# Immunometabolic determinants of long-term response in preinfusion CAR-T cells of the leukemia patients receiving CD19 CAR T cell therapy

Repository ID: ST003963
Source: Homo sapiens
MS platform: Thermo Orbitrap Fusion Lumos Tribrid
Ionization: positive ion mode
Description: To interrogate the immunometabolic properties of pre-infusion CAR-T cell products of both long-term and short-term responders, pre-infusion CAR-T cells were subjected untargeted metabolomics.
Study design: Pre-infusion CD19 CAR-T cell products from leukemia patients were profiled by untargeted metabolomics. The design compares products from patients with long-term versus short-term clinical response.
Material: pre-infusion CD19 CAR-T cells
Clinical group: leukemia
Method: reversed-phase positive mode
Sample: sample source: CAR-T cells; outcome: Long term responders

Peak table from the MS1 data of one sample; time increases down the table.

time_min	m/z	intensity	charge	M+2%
1.04	783.1751	1.6e6	1	-
1.04	417.1716	1.4e6	1	-
1.04	125.0233	1.0e6	-	-
1.04	419.0564	9.8e5	1	-
1.04	219.0475	9.5e5	-	-
1.04	129.0546	5.8e5	-	-
1.04	539.0150	5.8e5	-	-
1.04	269.2485	5.6e5	-	-
1.04	881.1513	5.4e5	-	-
1.04	135.1168	3.6e5	-	-
1.04	125.0597	3.6e5	-	-
1.04	1001.1099	3.5e5	-	-
1.04	265.1117	3.4e5	-	-
1.04	214.0921	3.1e5	-	-
1.04	123.1168	3.1e5	-	-
1.04	740.9763	2.8e5	-	-
1.04	141.1273	2.6e5	-	-
1.04	510.0070	2.1e5	-	-
1.04	124.9998	2.0e5	-	-
1.04	122.0712	1.9e5	-	-
1.05	183.0531	1.6e6	-	-
1.05	167.0554	7.2e5	-	-
1.05	253.0084	7.1e5	-	-
1.05	125.0363	6.6e5	-	-
1.05	197.0656	6.3e5	-	-
1.05	404.1763	6.2e5	-	-
1.05	117.0658	4.2e5	-	-
1.05	171.1379	4.1e5	-	-
1.05	195.1380	4.0e5	-	-
1.05	141.0910	3.9e5	-	-
1.05	125.0961	3.7e5	-	-
1.05	718.9951	3.6e5	-	-
1.05	633.1015	3.4e5	-	-
1.05	155.0703	3.4e5	-	-
1.05	185.1537	3.4e5	-	-
1.05	341.1078	3.3e5	-	-
1.05	169.0858	3.3e5	-	-
1.05	115.0753	3.2e5	-	-
1.05	157.0859	2.7e5	-	-
1.05	137.0960	2.6e5	-	-
1.05	159.0764	2.5e5	-	-
1.05	140.0705	2.2e5	-	-
1.05	195.1016	1.8e5	-	-
1.05	114.0661	1.8e5	-	-
1.05	174.0761	1.7e5	-	-
1.05	241.2164	1.6e5	-	-
1.06	447.0677	1.2e6	-	-
1.06	324.0592	7.2e5	-	-
1.06	346.0413	5.7e5	-	-
1.06	127.0752	3.7e5	-	-
1.06	143.0339	3.3e5	-	-
1.06	119.0896	3.2e5	-	-
1.06	141.0546	2.9e5	-	-
1.06	157.1223	2.7e5	-	-
1.06	151.0242	2.6e5	-	-
1.07	113.0233	3.6e5	-	-
1.07	469.0499	2.1e5	-	-
1.07	158.0811	2.1e5	-	-
1.07	368.0230	1.9e5	-	-
1.07	300.0796	1.7e5	-	-
1.07	458.8606	1.7e5	-	-
1.08	199.1693	1.0e6	1	-
1.08	363.0899	9.9e5	1	-
1.08	167.0485	5.7e5	-	-
1.08	139.1117	4.4e5	-	-
1.08	120.0556	1.6e5	-	-
1.09	137.1324	1.1e6	-	-
1.09	489.1146	8.1e5	1	-
1.09	114.0549	6.4e5	-	-
1.09	129.0910	2.9e5	-	-
1.09	157.0607	2.8e5	-	-
1.09	183.1745	2.8e5	-	-
1.09	862.6999	2.3e5	-	-
1.09	347.0944	2.2e5	-	-
1.09	511.0963	1.9e5	-	-
1.10	129.0658	6.7e5	-	-
1.10	482.1980	6.0e5	-	-
1.10	504.1800	4.5e5	-	-
1.10	113.0596	4.3e5	-	-
1.10	153.0910	4.2e5	-	-
1.10	257.0896	1.7e5	-	-
1.11	124.0393	7.7e5	-	-
1.11	284.8888	6.0e5	-	-
1.11	115.0501	5.2e5	-	-
1.11	131.0523	4.3e5	-	-
1.11	185.0922	4.1e5	-	-
1.11	138.0548	3.1e5	-	-
1.11	169.1222	2.8e5	-	-
1.11	135.0440	2.7e5	-	-
1.11	151.0754	2.6e5	-	-
1.11	173.0420	2.5e5	-	-
1.11	644.7651	2.3e5	-	-
1.11	149.1326	1.8e5	-	-
1.11	181.0860	1.7e5	-	-
1.12	109.1011	5.5e5	-	-
1.12	222.8887	5.3e5	-	-
1.12	171.0763	5.3e5	-	-
1.12	342.8475	5.1e5	-	-
1.12	127.0753	4.0e5	-	-
1.12	121.1012	2.5e5	-	-
1.12	121.0648	2.2e5	-	-
1.12	282.8442	1.8e5	-	-
1.12	224.8857	1.7e5	-	-
1.13	188.1031	1.1e6	-	-
1.13	113.0345	9.0e5	-	-
1.13	146.1176	8.1e5	-	-
1.13	1054.3408	3.8e5	1	-
1.13	320.8657	3.6e5	-	-
1.13	280.8472	2.6e5	-	-
1.13	462.8066	2.5e5	-	-
1.13	165.0910	2.3e5	-	-
1.13	764.7232	1.9e5	-	-
1.13	1032.3591	1.8e5	-	-
1.13	160.0604	1.7e5	-	-
1.13	213.1485	1.7e5	-	-
1.13	400.8058	1.7e5	-	-
1.14	203.1502	5.0e5	-	-
1.14	197.1536	3.5e5	-	-
1.14	185.0148	2.4e5	-	-
1.14	113.0960	2.1e5	-	-
1.14	371.1367	1.7e5	-	-
1.14	149.0449	9.0e5	-	-
1.14	139.0753	4.9e5	-	-
1.14	155.1067	3.0e5	-	-
1.14	111.0804	2.7e5	-	-
1.14	332.0955	2.7e5	-	-
1.14	149.0598	2.1e5	-	-
1.14	892.2894	1.9e5	-	-
1.14	379.0846	1.9e5	-	-
1.14	201.9857	1.8e5	-	-
1.14	449.0772	1.6e5	-	-
1.16	141.9586	1.1e6	-	-
1.16	427.0951	7.1e5	1	-
1.16	611.0261	4.2e5	-	-
1.16	405.0094	3.3e5	-	-
1.16	181.1588	3.2e5	-	-
1.16	276.1190	2.9e5	-	-
1.16	163.1481	2.7e5	-	-
1.16	633.0076	2.0e5	-	-
1.16	589.0443	4.0e5	-	-
1.16	214.0513	3.0e5	-	-
1.16	172.9522	2.9e5	-	-
1.16	193.9301	2.5e5	-	-
1.17	393.0833	1.0e6	1	-
1.17	335.0949	5.7e5	-	-
1.17	264.0971	2.4e5	-	-
1.17	215.9117	2.2e5	-	-
1.19	139.9821	5.4e5	-	-
1.19	161.0920	4.2e5	-	-
1.20	368.0231	1.2e6	-	-
1.20	487.9821	6.1e5	-	-
1.20	406.1318	2.8e5	-	-
1.20	310.1139	2.5e5	-	-
1.20	185.1901	2.5e5	-	-
1.20	103.0866	1.9e5	-	-
1.21	605.0231	5.9e5	-	-
1.21	647.1115	4.4e5	-	-
1.21	178.2859	4.3e5	-	-
1.21	224.0683	3.6e5	-	-
1.21	131.0814	3.2e5	-	-
1.21	246.2330	2.4e5	-	-
1.21	362.0155	2.2e5	-	-
1.22	603.2044	1.6e6	-	-
1.22	145.0496	1.2e6	-	-
1.22	827.1804	1.2e6	1	-
1.22	688.1572	1.0e6	-	-
1.22	710.1396	9.2e5	-	-
1.22	198.0874	7.9e5	-	-
1.22	289.0919	7.4e5	-	-
1.22	388.1814	7.3e5	-	-
1.22	479.0475	6.2e5	-	-
1.22	495.0197	5.8e5	-	-
1.22	200.0442	5.2e5	-	-
1.22	433.0196	4.8e5	-	-
1.22	476.1433	4.3e5	-	-
1.22	767.1787	3.9e5	-	-
1.22	123.1168	3.8e5	-	-
1.22	109.0284	3.8e5	-	-
1.22	370.0834	3.7e5	-	-
1.22	947.1381	3.0e5	-	-
1.22	501.0386	2.4e5	-	-
1.22	330.0463	2.0e5	-	-
1.22	155.0452	1.8e5	-	-
1.22	433.0932	1.8e5	-	-
1.22	308.0646	1.7e5	-	-
1.22	228.0218	1.7e5	-	-
1.23	343.1237	1.5e6	-	-
1.23	765.1804	1.0e6	-	-
1.23	261.0371	9.4e5	-	-
1.23	275.9928	6.9e5	-	-
1.23	362.0977	6.7e5	-	-
1.23	427.0759	6.7e5	-	-
1.23	342.1395	6.5e5	-	-
1.23	180.0868	5.3e5	-	-
1.23	425.0616	5.3e5	-	-
1.23	367.0819	4.6e5	-	-
1.23	431.0722	4.4e5	-	-
1.23	191.0389	4.2e5	-	-
1.23	396.0347	4.0e5	-	-
1.23	387.0403	3.6e5	-	-
